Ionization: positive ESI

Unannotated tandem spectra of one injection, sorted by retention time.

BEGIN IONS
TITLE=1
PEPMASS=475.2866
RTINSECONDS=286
87.065 45
89.061 62
109.063 47
121.027 54
127.111 45
128.088 81
142.070 67
167.138 45
169.127 63
173.087 74
174.134 54
193.157 43
207.103 43
209.083 47
237.112 56
288.193 47
300.727 89
331.052 52
354.188 63
355.266 54
396.671 56
432.181 67
441.264 78
472.303 112
473.252 98
473.272 110
473.318 78
475.286 999
END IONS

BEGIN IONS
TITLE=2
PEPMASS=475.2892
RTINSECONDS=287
87.045 60
94.070 43
109.063 45
117.078 49
119.086 43
127.110 45
147.118 49
155.007 54
189.171 54
206.022 45
211.060 54
224.121 47
239.093 64
270.137 53
298.163 56
370.196 49
377.056 45
382.449 45
383.904 45
388.112 53
389.206 51
437.232 75
456.255 68
461.312 53
473.261 158
473.284 169
473.436 56
475.287 999
END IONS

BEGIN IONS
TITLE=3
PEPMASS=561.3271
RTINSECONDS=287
111.080 284
113.059 254
115.077 377
125.095 492
133.038 261
140.049 377
157.089 553
162.111 269
171.106 369
177.107 461
211.143 430
213.109 438
245.135 645
279.157 438
331.126 261
373.219 576
383.296 300
387.238 999
401.207 799
415.238 692
487.272 269
525.286 269
526.310 323
530.553 315
543.320 938
544.322 446
559.278 569
559.332 853
END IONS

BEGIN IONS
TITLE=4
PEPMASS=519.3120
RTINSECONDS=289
87.061 148
89.061 86
95.086 64
117.094 68
136.078 82
175.027 71
175.137 77
182.057 73
191.107 77
211.067 90
227.063 79
238.125 71
272.031 62
289.210 68
313.164 84
315.069 73
329.215 68
401.231 108
406.000 64
417.271 68
432.199 71
445.087 84
450.228 66
481.198 68
485.591 73
517.253 141
517.318 459
519.315 999
END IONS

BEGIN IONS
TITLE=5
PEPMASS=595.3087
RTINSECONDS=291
89.060 65
107.087 65
119.141 36
133.083 49
133.099 39
167.116 54
173.095 36
177.130 58
183.104 55
209.070 70
250.168 61
323.140 60
393.191 42
407.198 70
409.217 49
423.195 40
435.198 68
453.199 44
520.257 40
525.285 39
575.348 36
578.393 47
579.375 37
592.351 80
592.413 126
593.294 107
593.339 275
595.311 999
END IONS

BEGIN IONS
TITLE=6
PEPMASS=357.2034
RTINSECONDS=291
81.057 23
85.025 20
87.020 30
95.084 22
132.102 21
139.078 29
143.086 21
147.118 25
193.094 28
205.101 32
211.139 25
221.107 23
254.113 28
268.184 22
269.150 23
290.073 23
295.144 25
298.167 28
308.998 36
318.142 27
322.082 24
328.999 21
337.199 23
339.166 26
342.218 24
355.186 35
355.269 45
357.205 999
END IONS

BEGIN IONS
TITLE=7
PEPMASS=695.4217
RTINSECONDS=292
103.074 100
133.086 94
158.095 79
195.106 76
224.131 70
231.161 61
262.107 61
265.147 81
320.700 74
354.275 59
365.218 89
368.668 59
375.251 70
427.208 85
505.295 74
539.318 65
551.300 100
604.424 72
611.365 65
634.361 63
639.313 59
675.067 63
692.052 70
692.424 70
693.079 61
693.358 253
693.435 113
695.422 999
END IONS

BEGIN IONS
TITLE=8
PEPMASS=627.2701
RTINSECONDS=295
115.077 152
118.092 110
167.022 123
177.117 120
185.121 133
213.041 139
227.128 155
228.137 133
241.061 120
243.934 210
277.136 142
283.080 126
285.098 175
415.168 116
439.168 281
440.209 152
530.128 113
531.193 116
542.005 249
553.303 139
609.053 142
611.340 123
624.035 999
624.335 275
625.042 139
625.308 252
625.356 230
627.268 288
END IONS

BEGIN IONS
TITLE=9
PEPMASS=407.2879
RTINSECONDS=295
95.086 42
121.038 44
127.073 38
134.926 38
137.070 51
139.052 47
139.078 62
166.986 46
199.122 49
203.099 51
220.883 44
231.057 66
235.081 47
242.119 62
247.111 42
263.197 60
276.146 64
284.051 44
308.091 69
321.203 42
322.140 40
372.254 40
389.232 40
391.240 46
405.220 53
405.252 60
405.288 120
407.289 999
END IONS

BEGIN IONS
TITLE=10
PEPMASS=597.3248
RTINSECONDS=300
125.093 26
133.083 63
151.085 21
159.117 25
177.108 18
211.093 30
227.121 22
246.136 19
246.815 21
253.148 23
283.152 22
359.162 26
409.166 20
409.221 112
410.225 29
423.227 18
427.228 25
437.215 67
438.225 21
537.355 21
538.309 22
551.303 22
582.299 19
594.224 20
594.343 40
594.659 25
595.342 128
597.327 999
END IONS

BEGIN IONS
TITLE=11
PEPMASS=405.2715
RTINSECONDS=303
79.054 68
83.084 74
92.059 71
95.085 74
121.998 97
126.062 66
140.040 66
152.145 76
157.089 68
158.058 100
183.133 84
197.191 87
205.117 79
209.127 68
220.075 60
221.111 71
225.109 84
245.066 76
260.157 76
305.137 82
348.421 121
365.215 68
379.229 97
383.157 97
387.209 79
403.210 189
403.283 126
405.274 999
END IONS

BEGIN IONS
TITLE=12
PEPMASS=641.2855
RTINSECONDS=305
133.080 97
175.115 102
177.110 88
190.113 63
215.184 60
227.059 299
227.125 181
239.150 61
245.065 100
261.239 61
263.084 130
283.085 68
397.161 65
397.239 67
453.180 374
455.193 60
459.317 68
469.245 61
471.192 123
564.318 65
584.358 67
622.032 82
638.323 82
638.386 133
639.078 84
639.333 309
639.411 63
641.283 999
END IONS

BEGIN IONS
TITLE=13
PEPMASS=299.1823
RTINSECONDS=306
91.054 82
97.063 71
107.085 96
110.106 85
117.072 88
121.101 68
127.114 74
137.097 102
137.124 65
156.108 62
162.135 68
179.084 48
187.148 59
199.150 105
205.200 54
213.094 57
220.124 62
231.089 65
238.082 62
243.135 85
253.183 125
255.226 65
279.236 59
280.198 93
280.235 51
281.216 59
297.280 59
299.181 999
END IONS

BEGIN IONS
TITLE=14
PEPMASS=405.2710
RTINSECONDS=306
93.068 27
135.085 26
161.059 53
169.008 26
188.129 25
205.129 31
211.120 28
215.073 35
219.090 30
221.110 30
231.045 27
233.112 32
233.133 34
235.133 30
240.042 34
242.150 31
245.120 33
247.081 47
261.222 35
277.146 31
328.205 25
345.231 25
347.097 27
358.675 34
403.182 29
403.242 55
403.279 62
405.274 999
END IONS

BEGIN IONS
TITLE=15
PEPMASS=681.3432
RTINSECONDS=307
89.060 159
133.085 136
155.071 98
184.075 254
191.122 98
206.126 113
227.138 92
233.153 92
245.121 95
255.183 118
316.300 92
317.216 101
357.180 98
371.168 95
429.221 167
437.188 104
636.352 92
640.859 115
647.371 95
661.371 147
662.707 98
669.373 104
670.326 107
678.389 98
679.348 243
679.380 370
679.457 999
681.341 448
END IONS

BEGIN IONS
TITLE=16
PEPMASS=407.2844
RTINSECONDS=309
83.084 71
128.984 37
133.087 43
143.078 35
159.115 33
165.033 37
178.116 32
194.129 37
195.118 36
199.061 51
211.094 36
259.180 33
279.292 39
311.698 33
316.102 37
335.151 35
338.139 34
338.163 39
339.165 33
347.215 39
349.231 32
359.210 34
371.289 43
383.175 39
388.180 44
405.172 44
405.272 999
407.286 768
END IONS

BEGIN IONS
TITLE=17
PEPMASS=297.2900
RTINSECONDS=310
83.049 92
95.085 50
105.068 52
107.090 42
109.096 57
117.070 36
119.085 65
125.095 52
163.112 38
181.161 42
185.097 52
190.131 44
195.136 36
206.160 38
211.086 65
219.172 50
227.087 38
240.114 57
245.151 73
253.257 65
261.189 44
261.216 84
274.138 50
278.162 38
278.220 63
279.277 42
280.256 80
297.290 999
END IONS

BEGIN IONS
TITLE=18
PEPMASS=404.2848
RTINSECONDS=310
97.062 171
123.047 214
123.079 171
131.074 164
135.076 164
137.098 214
179.045 164
204.101 214
229.093 193
246.228 193
253.204 278
278.156 178
291.220 185
298.216 164
304.309 185
309.176 214
310.158 235
333.664 221
334.312 171
335.149 221
335.233 207
342.220 364
347.254 164
351.203 235
361.234 278
388.217 171
402.269 314
404.287 999
END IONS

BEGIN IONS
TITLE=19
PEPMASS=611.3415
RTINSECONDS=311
87.056 129
89.058 458
125.093 105
133.085 108
171.102 121
177.057 97
190.119 108
280.179 118
295.097 108
306.149 100
339.177 100
339.685 102
350.317 108
373.216 116
409.213 129
427.231 110
428.374 170
500.307 102
509.297 116
535.335 148
563.257 180
567.296 97
608.374 180
608.420 105
608.857 121
609.328 224
609.380 218
611.340 999
END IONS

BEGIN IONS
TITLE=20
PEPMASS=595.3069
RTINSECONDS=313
87.060 83
89.059 67
127.036 67
133.087 147
156.946 67
159.051 62
188.118 71
195.092 64
233.095 80
319.171 67
330.228 67
332.658 83
369.213 73
395.167 69
397.186 62
404.224 80
406.285 67
437.224 64
439.652 64
447.183 64
472.272 62
490.562 76
583.996 76
586.790 78
593.264 87
593.325 188
593.396 129
595.310 999
END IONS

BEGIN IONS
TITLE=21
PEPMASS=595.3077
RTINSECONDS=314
89.059 154
97.068 105
107.083 97
137.092 94
166.088 78
179.102 157
184.083 76
190.006 94
190.120 115
205.011 81
267.155 76
281.275 86
287.153 78
313.194 120
318.210 97
327.199 78
343.128 81
407.199 97
409.211 139
437.218 76
438.220 78
469.294 81
486.761 89
579.106 81
592.344 107
593.223 99
593.331 455
595.308 999
END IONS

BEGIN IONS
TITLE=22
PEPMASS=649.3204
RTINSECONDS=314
89.062 95
99.043 92
177.112 177
189.129 112
191.126 108
229.078 128
253.203 128
268.154 92
271.087 112
290.174 125
292.160 108
295.203 92
337.103 246
411.253 95
424.206 122
438.216 108
477.177 99
483.186 131
509.304 102
535.246 108
539.309 128
620.739 95
646.362 319
646.402 214
647.355 250
647.420 223
647.630 128
649.318 999
END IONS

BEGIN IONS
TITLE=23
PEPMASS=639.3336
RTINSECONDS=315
89.061 104
95.049 133
129.092 110
151.083 166
155.100 130
177.114 141
187.115 110
191.133 130
227.125 99
228.136 116
279.172 110
305.214 93
357.193 96
397.270 133
437.226 113
451.228 102
495.232 96
552.371 113
595.288 93
623.363 110
624.352 147
625.407 110
636.402 305
636.488 93
637.320 491
637.409 545
637.720 93
639.339 999
END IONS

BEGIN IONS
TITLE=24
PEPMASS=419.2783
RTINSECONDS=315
123.996 72
130.929 64
136.930 87
167.066 72
173.097 87
176.102 74
210.132 87
212.104 82
213.088 95
229.088 66
271.133 80
276.078 82
281.123 69
283.127 77
295.121 72
313.090 101
332.218 74
343.994 77
357.278 72
365.162 77
368.690 87
373.148 69
380.111 77
385.159 87
401.237 114
417.243 183
417.299 101
419.273 999
END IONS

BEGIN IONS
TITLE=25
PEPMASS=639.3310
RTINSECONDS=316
89.059 223
107.085 95
127.058 108
133.087 295
134.106 108
151.057 115
157.124 98
177.110 138
181.114 134
184.126 167
189.123 111
197.131 115
205.118 138
265.174 111
311.171 124
347.201 141
435.313 111
450.259 131
463.266 105
493.120 131
535.303 121
628.350 134
636.343 157
636.380 144
637.322 324
637.382 246
637.433 141
639.339 999
END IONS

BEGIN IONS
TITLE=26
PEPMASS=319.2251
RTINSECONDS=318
153.091 31
162.135 27
163.028 32
165.094 36
167.090 37
167.142 27
175.145 27
179.178 37
186.025 31
193.090 31
199.144 27
216.156 27
227.041 36
245.220 27
247.168 34
270.106 29
271.215 55
273.073 41
279.079 33
279.125 33
281.246 48
282.276 38
284.160 34
300.289 39
309.664 30
313.675 33
317.208 141
319.222 999
END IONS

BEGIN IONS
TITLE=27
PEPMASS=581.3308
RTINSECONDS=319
99.040 79
101.058 93
117.096 67
121.098 93
133.087 197
135.875 64
146.103 79
165.094 64
187.099 66
195.031 60
197.119 60
224.129 62
265.113 81
267.156 75
275.162 83
290.097 70
330.195 67
333.249 60
345.207 62
400.200 62
412.243 66
480.272 60
519.204 60
522.697 73
578.362 123
579.314 256
579.356 342
581.328 999
END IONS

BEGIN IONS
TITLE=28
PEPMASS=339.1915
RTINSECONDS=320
95.088 76
102.074 108
129.103 70
140.042 70
152.111 94
153.107 70
159.049 62
166.136 76
168.134 62
183.133 73
199.067 85
202.112 105
203.126 70
222.123 82
229.111 94
250.136 76
263.082 64
273.191 76
279.190 91
293.192 73
304.223 73
321.186 299
322.184 126
322.266 79
323.079 73
337.105 67
337.239 179
339.194 999
END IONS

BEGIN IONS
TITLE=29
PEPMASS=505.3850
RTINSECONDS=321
81.064 21
147.115 19
167.039 18
175.099 17
175.146 17
177.095 19
202.109 20
225.096 190
226.103 40
233.190 30
270.112 18
272.072 21
294.121 19
298.219 23
303.070 22
350.317 704
351.216 18
351.319 232
390.480 20
463.210 17
476.704 23
479.405 18
491.289 21
502.332 45
503.290 90
503.334 155
503.537 18
505.386 999
END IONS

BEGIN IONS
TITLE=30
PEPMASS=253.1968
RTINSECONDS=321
81.068 81
128.104 65
133.100 168
138.060 75
138.104 106
149.098 100
151.119 165
157.988 65
158.074 56
160.123 90
162.031 65
173.067 72
179.061 118
180.145 59
181.067 56
181.121 62
182.126 68
187.092 100
199.051 65
206.941 62
209.043 56
214.124 56
222.128 118
230.138 109
231.047 53
232.112 75
244.193 395
253.195 999
END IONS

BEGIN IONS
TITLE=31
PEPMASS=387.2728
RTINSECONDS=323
89.060 45
115.083 45
121.099 36
124.987 43
130.096 89
131.073 36
132.061 54
143.094 45
160.084 58
165.089 45
165.128 36
183.096 42
189.110 40
201.145 54
225.077 36
227.128 40
255.135 36
272.942 40
285.156 42
358.201 42
367.186 47
367.240 40
367.297 89
377.231 47
385.188 38
385.256 54
385.281 81
387.271 999
END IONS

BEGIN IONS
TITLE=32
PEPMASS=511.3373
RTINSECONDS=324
87.042 51
96.092 59
101.066 51
125.066 65
125.091 74
133.087 70
153.024 85
157.097 61
157.117 68
217.121 61
227.109 65
238.194 57
251.103 59
287.103 74
322.198 53
323.271 53
393.263 59
425.252 59
439.756 55
488.987 55
489.145 61
502.236 61
508.427 99
508.843 74
509.281 68
509.317 85
509.373 63
511.341 999
END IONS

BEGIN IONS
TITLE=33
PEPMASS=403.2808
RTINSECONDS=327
125.097 68
132.079 60
187.103 63
193.955 48
195.109 65
201.145 90
221.132 53
229.157 48
237.125 60
242.185 115
245.069 65
245.936 55
249.073 50
260.139 53
343.172 53
347.213 65
348.670 50
352.076 50
355.207 85
359.249 53
385.275 53
385.315 63
386.271 75
399.200 55
400.225 63
401.247 110
401.288 456
403.283 999
END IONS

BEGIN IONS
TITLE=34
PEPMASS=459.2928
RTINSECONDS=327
95.083 26
97.097 25
109.061 25
109.103 32
137.126 28
144.077 25
155.145 34
184.170 24
200.163 29
217.192 30
223.184 48
224.105 27
241.179 24
273.038 34
295.150 28
305.215 27
363.173 27
367.145 33
390.142 26
399.320 29
414.404 25
418.221 27
439.259 25
440.358 30
443.320 28
457.225 36
457.313 121
459.294 999
END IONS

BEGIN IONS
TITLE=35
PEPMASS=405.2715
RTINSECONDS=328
93.069 48
113.069 63
129.072 41
151.070 51
170.089 60
195.030 46
212.209 70
227.098 44
229.081 46
259.063 56
285.198 51
298.201 80
307.259 44
327.191 56
329.091 60
367.219 46
370.325 48
385.267 150
385.314 46
387.144 73
387.170 65
387.213 65
389.228 53
391.994 56
395.450 44
403.157 51
403.280 677
405.274 999
END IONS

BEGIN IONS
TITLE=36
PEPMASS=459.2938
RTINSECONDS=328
95.047 37
99.118 40
109.103 41
143.074 47
143.093 54
159.114 34
160.017 50
161.097 44
161.128 39
183.013 41
183.078 39
187.118 47
191.176 36
252.105 39
263.231 34
373.176 36
389.160 40
402.358 54
403.281 36
407.320 52
438.333 51
439.340 43
441.302 43
443.285 50
445.314 45
457.275 55
457.327 56
459.292 999
END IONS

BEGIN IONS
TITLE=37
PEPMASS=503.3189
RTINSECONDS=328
111.111 33
129.069 33
165.054 37
167.103 31
215.177 51
218.084 32
220.991 36
225.097 289
226.101 58
271.096 32
282.280 46
335.080 32
347.183 53
350.316 555
351.316 117
379.254 39
391.229 32
435.318 51
441.334 53
469.323 47
470.318 33
482.744 33
483.309 32
488.712 33
500.321 95
500.367 32
501.334 214
503.316 999
END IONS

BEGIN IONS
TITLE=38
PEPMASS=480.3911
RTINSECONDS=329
104.105 50
177.161 33
182.124 34
199.168 112
200.099 179
201.104 45
223.063 31
223.208 31
235.180 33
240.273 51
281.299 252
282.298 67
284.145 32
324.342 50
350.195 34
350.317 588
351.320 226
352.121 36
369.133 43
387.140 37
387.162 52
405.167 84
432.166 40
477.338 38
478.294 49
478.322 48
478.412 260
480.389 999
END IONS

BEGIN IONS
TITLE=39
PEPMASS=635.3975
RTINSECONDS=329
83.086 46
115.076 45
117.094 52
123.078 54
209.115 49
209.154 45
232.132 45
233.163 42
241.157 43
243.153 40
283.164 51
285.854 40
286.317 46
294.676 42
315.193 54
327.175 48
341.189 86
353.193 55
366.147 69
392.298 51
443.255 60
522.287 46
573.402 45
633.290 89
633.333 108
633.358 148
633.416 193
635.397 999
END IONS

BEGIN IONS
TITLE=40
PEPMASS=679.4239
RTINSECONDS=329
84.053 43
97.066 45
123.114 40
154.128 35
177.112 81
182.129 38
184.061 45
184.076 54
205.125 37
267.120 51
287.200 36
311.195 38
333.203 40
351.227 39
357.303 60
365.183 48
435.703 38
449.320 54
468.267 40
516.048 43
519.276 35
524.790 36
578.401 36
645.442 63
676.382 61
677.357 83
677.426 114
679.424 999
END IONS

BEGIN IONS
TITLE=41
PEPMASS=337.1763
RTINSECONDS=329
121.067 67
124.992 87
125.025 70
125.067 70
125.103 55
131.003 52
135.082 78
139.106 90
143.091 75
150.132 52
159.122 58
167.103 52
169.037 81
181.035 93
220.150 81
245.042 55
259.202 96
263.083 49
271.192 55
273.229 67
277.218 72
293.228 75
301.213 61
311.274 46
318.241 75
335.179 67
335.218 209
337.179 999
END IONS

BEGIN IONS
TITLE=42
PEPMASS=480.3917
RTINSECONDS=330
110.068 21
155.109 22
166.090 39
196.088 23
198.122 21
199.168 87
200.102 156
207.108 23
224.120 22
240.279 33
281.297 77
326.159 22
331.259 23
337.277 42
350.316 518
351.314 81
352.324 33
368.324 25
373.154 24
387.155 42
393.367 27
397.310 23
405.155 23
458.662 23
478.290 27
478.414 161
478.822 23
480.391 999
END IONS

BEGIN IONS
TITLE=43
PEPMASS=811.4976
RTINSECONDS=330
117.098 47
133.086 62
165.128 45
199.167 103
227.133 64
287.223 73
326.140 48
329.129 48
352.195 45
353.682 54
365.162 61
390.280 54
395.317 47
403.277 48
460.241 65
558.816 48
623.322 51
687.733 56
718.776 53
730.214 54
779.515 51
807.454 86
808.116 109
808.464 58
808.507 53
809.472 104
809.519 128
811.504 999
END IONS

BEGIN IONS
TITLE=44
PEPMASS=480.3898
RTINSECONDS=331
89.059 23
133.088 29
168.101 29
174.063 21
189.081 22
197.138 31
199.165 49
200.103 108
200.170 23
243.148 22
250.183 31
262.122 22
281.291 101
282.295 42
291.195 25
337.277 40
338.273 31
350.314 520
351.316 82
368.320 22
373.132 23
387.166 30
391.229 22
405.156 23
428.171 29
478.272 40
478.408 121
480.390 999
END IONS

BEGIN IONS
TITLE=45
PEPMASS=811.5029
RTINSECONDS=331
102.066 106
159.006 103
170.087 125
177.112 106
200.094 93
227.120 96
227.744 87
231.156 96
238.145 100
320.671 93
323.114 93
379.214 87
413.240 103
469.214 103
534.185 100
590.250 103
626.353 135
779.523 87
790.778 93
792.438 96
801.491 100
807.470 119
807.574 90
808.451 100
809.368 116
809.445 170
809.485 154
811.497 999
END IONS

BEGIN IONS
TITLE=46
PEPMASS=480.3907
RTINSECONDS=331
110.070 25
123.049 19
133.082 20
155.104 19
199.174 25
199.986 18
200.101 95
281.293 69
282.276 20
282.294 22
306.294 18
325.336 17
328.325 21
337.269 20
350.315 411
351.125 20
351.321 78
352.335 19
368.327 19
370.723 19
375.191 16
387.155 35
437.389 33
461.331 18
473.307 16
477.282 21
478.413 162
480.393 999
END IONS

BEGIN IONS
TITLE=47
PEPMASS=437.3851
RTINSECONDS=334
111.079 10
118.083 11
125.097 14
139.047 10
139.087 40
143.101 16
155.073 29
157.096 228
158.097 42
173.118 12
175.138 13
176.124 12
182.098 10
200.135 18
207.171 12
211.090 12
236.131 11
241.215 10
303.163 17
325.321 14
381.298 11
381.753 12
409.032 12
421.347 23
435.320 111
435.371 113
435.735 15
437.385 999
END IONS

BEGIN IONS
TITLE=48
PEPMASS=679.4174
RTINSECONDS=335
95.056 66
130.078 61
133.088 63
184.073 162
193.123 61
224.114 74
227.202 107
234.107 63
273.197 65
283.074 65
354.177 63
368.242 63
371.160 85
459.233 68
468.234 77
469.234 79
478.330 87
489.290 63
491.306 232
492.317 127
509.356 68
522.244 63
676.087 94
676.399 101
677.319 68
677.360 225
677.433 98
679.418 999
END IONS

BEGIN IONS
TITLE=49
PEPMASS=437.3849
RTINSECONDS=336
99.079 9
105.034 6
125.095 8
136.989 7
139.086 9
144.078 7
155.080 14
157.097 216
158.101 31
177.169 8
193.121 11
198.121 8
281.283 7
321.132 10
325.322 44
326.278 7
326.322 10
375.251 9
393.368 8
394.345 9
404.318 8
417.273 11
418.350 7
421.305 7
435.238 11
435.323 62
435.368 116
437.386 999
END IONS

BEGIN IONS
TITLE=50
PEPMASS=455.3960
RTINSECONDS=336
127.079 52
128.114 46
142.131 58
156.112 75
157.099 162
168.106 47
174.125 63
217.166 84
228.140 47
267.136 44
274.213 46
280.164 50
282.279 383
283.279 163
371.161 78
377.277 55
383.156 55
393.138 44
394.342 47
395.335 78
420.171 67
420.655 46
437.391 81
439.273 44
453.259 49
453.367 46
453.779 44
455.396 999
END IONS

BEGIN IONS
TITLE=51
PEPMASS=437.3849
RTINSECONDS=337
95.088 6
123.116 6
139.084 10
145.099 9
157.097 177
158.103 11
173.046 7
200.142 5
215.174 8
239.149 6
278.140 5
282.278 7
289.237 5
321.141 9
325.322 35
326.321 13
355.153 6
355.275 6
379.201 6
412.160 6
416.124 6
417.250 6
429.210 6
435.234 12
435.325 54
435.372 71
435.762 6
437.385 999
END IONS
